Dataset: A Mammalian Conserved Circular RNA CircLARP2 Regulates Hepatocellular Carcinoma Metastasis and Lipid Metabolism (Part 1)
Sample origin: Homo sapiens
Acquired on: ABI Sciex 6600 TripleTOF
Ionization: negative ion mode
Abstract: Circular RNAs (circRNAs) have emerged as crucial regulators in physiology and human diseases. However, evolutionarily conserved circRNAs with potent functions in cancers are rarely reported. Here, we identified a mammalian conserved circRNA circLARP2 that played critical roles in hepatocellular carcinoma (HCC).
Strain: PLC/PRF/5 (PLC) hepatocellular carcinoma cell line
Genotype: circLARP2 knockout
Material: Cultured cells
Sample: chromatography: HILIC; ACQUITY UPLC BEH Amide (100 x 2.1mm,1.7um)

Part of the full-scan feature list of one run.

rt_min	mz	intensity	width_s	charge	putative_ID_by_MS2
0.57	766.537	1.1e4	4	-
0.57	788.527	9.5e3	3	1
0.58	793.530	1.8e4	5	1
0.61	365.116	1.9e4	3	1
0.62	761.579	1.3e4	4	-
0.63	353.049	7.9e4	3	1
0.63	687.542	2.4e4	3	1
0.63	287.139	1.3e4	5	1
0.63	765.554	1.1e4	3	-
0.64	61.988	9.3e5	7	-
0.66	255.232	2.3e5	5	1
0.66	283.264	1.2e5	7	1
0.66	456.035	1.1e4	4	-
0.67	371.058	2.0e5	4	1
0.67	180.033	4.9e4	6	1	C5H10NO4S-
0.67	227.202	1.4e4	5	1
0.71	199.169	2.5e4	4	-
0.74	171.139	2.5e4	3	1
0.76	157.123	6.0e5	4	1
0.76	337.236	1.0e4	5	1
0.82	355.060	1.7e4	10	1
0.82	143.107	1.4e4	11	1
0.86	281.100	2.2e4	13	1
0.95	293.175	1.1e5	6	1
0.95	236.104	4.0e4	6	1
0.95	221.155	1.3e4	6	1
0.95	116.928	1.1e4	82	-
0.96	220.147	1.3e4	6	-
0.96	221.152	1.3e4	7	1
0.98	241.072	1.0e4	8	-	C12H9N4O2-
1.10	80.916	2.4e5	18	-
1.10	78.918	2.3e5	17	-
1.12	454.955	1.3e4	18	-
1.12	456.952	1.3e4	19	1
1.14	729.086	9.6e3	32	-
1.16	355.049	3.7e4	39	1
1.17	354.051	1.2e5	40	-
1.24	101.061	9.3e3	16	1
1.25	129.055	8.3e5	38	1
1.27	281.099	2.4e4	28	1
1.28	267.084	1.0e4	32	-
1.37	111.020	2.6e4	8	1
1.44	438.025	1.2e4	24	1
1.48	353.048	7.5e5	40	-
1.57	115.040	8.9e4	36	1
1.59	375.030	2.2e4	40	1
1.62	296.082	1.6e4	11	-
1.63	134.047	2.5e4	12	-
1.63	355.045	1.8e4	7	-
1.84	168.066	2.6e4	30	1	pyridoxine, C8H11NO3 [M-H]-
1.89	150.056	1.6e4	30	-
1.90	242.175	2.2e4	10	1	C13H24NO3-
2.07	121.029	3.0e4	18	1
2.10	716.522	1.6e4	11	-
2.16	158.061	2.5e4	58	-
2.17	365.116	5.0e4	14	1
2.17	287.139	3.0e4	17	1
2.19	289.101	1.2e4	11	1	C15H17N2O2S-
2.20	192.049	4.7e4	9	-	C10H10NOS-
2.21	418.068	1.3e4	11	1
2.33	774.541	1.1e4	7	1
2.34	746.513	6.6e4	5	1
2.35	748.525	2.2e4	6	1
2.36	770.569	3.3e4	4	1	C43H82NO8P [M-H]-
2.36	844.605	3.2e4	4	1
2.36	722.511	2.5e4	5	1	C41H74NO7P [M-H]-
2.37	788.525	1.2e4	3	1
2.38	816.577	2.8e4	6	1
2.38	60.018	1.6e4	100	-
2.40	744.553	1.2e5	6	1
2.40	818.588	1.0e5	5	1
2.40	764.525	1.9e4	7	1
2.40	766.535	1.7e4	6	1
2.40	762.511	1.4e4	4	-
2.40	730.543	9.9e3	6	1
2.41	790.558	7.8e4	5	1
2.41	738.507	9.5e3	6	1
2.41	804.581	9.5e3	6	1
2.42	700.525	9.4e3	8	1
2.43	716.522	6.2e4	7	1
2.44	742.537	4.3e4	8	1
2.45	714.506	1.7e4	7	1	C39H73NO8P-
2.45	165.055	1.3e4	21	-
2.48	688.494	9.7e3	7	1
2.54	418.068	2.2e4	7	1
2.55	192.048	5.7e4	7	1	C10H10NOS-
2.55	289.101	1.4e4	8	1	C15H17N2O2S-
2.55	333.091	1.4e4	7	1	Penicillin G, C16H18N2O4S [M-H]-
2.59	134.047	4.9e4	16	1
2.59	577.161	1.0e4	5	1
2.63	243.062	1.2e5	11	1
2.63	200.056	9.4e3	7	1
2.71	279.037	1.8e5	7	1
2.74	266.089	8.9e3	10	1
2.76	541.171	6.4e4	7	1
2.76	236.093	2.8e4	10	-
2.77	302.065	7.8e5	9	1
2.77	540.173	1.2e4	5	-
2.81	396.133	2.8e4	9	1
2.83	225.023	1.0e4	9	1
